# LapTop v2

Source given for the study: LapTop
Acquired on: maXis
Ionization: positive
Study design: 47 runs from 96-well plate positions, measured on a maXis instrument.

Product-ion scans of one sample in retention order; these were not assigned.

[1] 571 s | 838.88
m/e	226.95	430.91	362.93	498.91	566.89	294.94	702.87	838.62	401.94	158.96
RelativeIntensity	100.0	68.5	39.5	25.9	25.7	17.7	16.5	12.1	10.2	8.3

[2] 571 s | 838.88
m/e	226.95	362.93	158.97	430.91	498.90	227.95	228.96	159.97	807.19	223.86
RelativeIntensity	100.0	51.6	38.4	34.7	10.1	9.9	8.5	7.4	7.1	7.0

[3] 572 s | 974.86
m/e	430.91	362.93	226.95	566.89	702.86	770.85	498.90	634.87	906.82	265.97
RelativeIntensity	100.0	80.8	71.2	60.2	52.8	35.4	33.8	31.4	28.0	27.2

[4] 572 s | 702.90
m/e	226.95	158.96	362.93	227.95	294.93	430.91	701.39	220.21	83.15	129.99
RelativeIntensity	100.0	37.6	15.0	11.2	10.6	9.8	8.5	7.8	7.6	7.6

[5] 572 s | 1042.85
m/e	226.95	498.89	430.91	702.86	566.89	770.84	362.93	634.87	838.84	974.83
RelativeIntensity	100.0	96.1	87.5	54.6	53.4	51.8	50.1	43.5	35.5	34.2

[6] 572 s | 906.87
m/e	430.91	226.95	362.92	498.90	566.89	634.87	702.87	294.94	158.96	363.94
RelativeIntensity	100.0	95.0	60.7	48.8	45.8	42.5	27.9	18.0	17.1	12.9

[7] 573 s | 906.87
m/e	226.95	430.91	566.89	362.93	498.90	634.87	702.88	770.84	294.94	432.92
RelativeIntensity	100.0	72.7	57.9	53.0	39.8	31.8	15.9	14.1	13.5	12.7

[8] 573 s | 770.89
m/e	226.95	158.96	362.92	430.91	294.94	770.62	363.93	227.95	498.89	566.88
RelativeIntensity	100.0	42.2	17.7	14.9	10.8	9.3	7.8	7.0	6.1	6.1

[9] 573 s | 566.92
m/e	226.95	158.96	227.95	57.70	81.19	282.28	132.21	50.83	312.32	90.97
RelativeIntensity	100.0	67.2	20.8	15.0	13.8	13.8	13.1	12.9	12.9	12.4

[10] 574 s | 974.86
m/e	430.91	226.95	566.89	362.92	702.87	498.90	770.84	634.87	294.94	906.83
RelativeIntensity	100.0	74.6	71.5	55.3	52.1	37.7	36.1	28.1	26.2	25.2

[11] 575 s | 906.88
m/e	362.93	226.95	430.91	566.89	498.90	634.88	431.92	294.94	770.86	702.86
RelativeIntensity	100.0	98.0	57.2	47.1	33.7	33.2	20.5	19.2	18.9	17.8

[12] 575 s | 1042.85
m/e	226.95	430.91	702.86	770.85	634.88	362.93	906.83	566.89	498.90	294.94
RelativeIntensity	100.0	97.8	75.0	75.0	71.3	59.0	38.5	37.8	37.3	20.7

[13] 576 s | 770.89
m/e	226.95	430.91	362.93	498.90	158.96	294.94	566.89	227.95	634.88	770.61
RelativeIntensity	100.0	42.5	37.2	18.7	13.5	11.9	10.6	7.5	4.2	4.0

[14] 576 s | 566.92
m/e	226.95	158.96	90.98	159.97	294.94	161.44	122.91	429.29	441.30	50.49
RelativeIntensity	100.0	52.5	12.3	11.0	10.5	7.9	7.4	6.7	6.7	6.2

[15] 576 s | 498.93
m/e	226.95	158.97	90.97	170.76	301.23	159.97	468.29	105.97	184.89	298.91
RelativeIntensity	100.0	53.0	13.5	7.9	7.7	7.3	7.1	7.0	7.0	7.0

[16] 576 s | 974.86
m/e	226.95	158.97	362.93	430.91	566.88	294.94	498.90	634.87	90.98	353.27
RelativeIntensity	100.0	42.3	35.0	21.3	11.2	9.5	8.1	4.9	4.3	3.5

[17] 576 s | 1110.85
m/e	226.95	430.92	566.89	498.90	362.93	158.96	838.85	634.88	906.83	838.93
RelativeIntensity	100.0	81.3	70.3	53.9	45.6	39.6	37.8	35.6	34.8	34.3

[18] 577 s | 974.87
m/e	226.95	430.92	362.93	634.87	702.86	498.90	566.89	838.84	294.94	770.85
RelativeIntensity	100.0	96.8	86.5	45.2	44.0	43.5	39.6	23.4	20.7	19.1

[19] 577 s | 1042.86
m/e	430.92	226.95	566.89	770.85	362.93	634.88	498.90	702.86	838.83	906.83
RelativeIntensity	100.0	76.9	49.9	49.3	48.4	37.7	37.6	37.5	32.1	28.8

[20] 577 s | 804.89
m/e	226.95	430.92	362.93	498.90	158.96	634.88	566.88	770.85	294.94	702.86
RelativeIntensity	100.0	47.6	35.7	27.7	24.0	22.7	16.3	16.0	8.9	8.4

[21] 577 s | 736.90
m/e	226.95	362.93	430.92	498.90	566.89	634.87	158.96	294.94	159.97	364.93
RelativeIntensity	100.0	35.1	32.1	21.7	19.1	16.4	12.8	12.7	7.5	7.0

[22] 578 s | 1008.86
m/e	226.95	362.93	430.91	906.82	498.90	702.87	770.86	974.81	566.89	158.97
RelativeIntensity	100.0	30.9	28.9	27.2	17.2	16.4	13.8	11.8	10.2	10.0

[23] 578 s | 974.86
m/e	226.95	362.93	430.91	498.90	566.89	702.86	634.87	770.85	838.84	158.96
RelativeIntensity	100.0	75.2	68.4	27.7	26.9	23.7	23.4	19.1	12.7	12.1

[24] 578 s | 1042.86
m/e	226.95	430.91	362.93	770.85	702.87	566.89	634.87	498.90	838.84	158.97
RelativeIntensity	100.0	74.6	52.9	39.3	36.0	34.9	25.2	23.9	22.2	20.2

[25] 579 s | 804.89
m/e	226.95	430.91	362.93	158.97	634.87	498.90	702.86	566.89	770.85	570.86
RelativeIntensity	100.0	43.2	42.9	27.5	16.2	14.0	14.0	13.8	11.4	8.3

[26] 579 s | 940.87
m/e	226.95	362.93	430.91	158.96	566.88	498.90	634.88	702.86	703.91	770.86
RelativeIntensity	100.0	63.0	43.2	21.0	19.2	14.2	12.7	10.9	10.7	10.6

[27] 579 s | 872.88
m/e	226.95	430.91	362.93	158.96	498.91	566.88	770.84	702.87	294.94	634.88
RelativeIntensity	100.0	56.9	31.3	27.1	25.8	25.0	24.9	23.2	18.9	14.5

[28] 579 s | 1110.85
m/e	226.95	430.91	566.89	498.90	838.84	702.86	158.96	634.87	974.81	770.85
RelativeIntensity	100.0	60.4	56.3	50.2	40.9	39.4	32.5	28.2	23.4	21.8

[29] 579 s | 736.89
m/e	226.95	430.91	362.93	158.96	498.90	702.88	226.99	294.94	566.89	227.95
RelativeIntensity	100.0	42.6	41.2	30.5	27.4	13.1	11.7	8.6	8.0	7.7

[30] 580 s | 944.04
m/e	226.95	362.92	158.96	430.91	943.99	498.90	286.98	90.97	227.95	838.83
RelativeIntensity	100.0	35.6	30.0	25.4	19.1	14.4	12.1	10.7	10.1	10.1

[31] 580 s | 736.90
m/e	226.95	362.92	430.92	634.87	702.85	158.97	676.44	529.07	146.27	197.97
RelativeIntensity	100.0	38.1	23.9	17.3	16.5	13.1	12.9	11.8	11.0	10.8

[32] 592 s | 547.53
m/e	526.99	527.48	115.96	508.98	454.51	470.24	342.95	325.85	375.49	440.46
RelativeIntensity	100.0	78.6	74.7	45.6	39.6	39.0	37.4	36.8	36.3	35.2

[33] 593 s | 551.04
m/e	526.99	115.96	508.98	527.48	477.05	328.48	424.49	519.00	159.00	510.24
RelativeIntensity	100.0	95.4	65.8	31.1	29.2	28.8	27.9	27.9	26.0	26.0
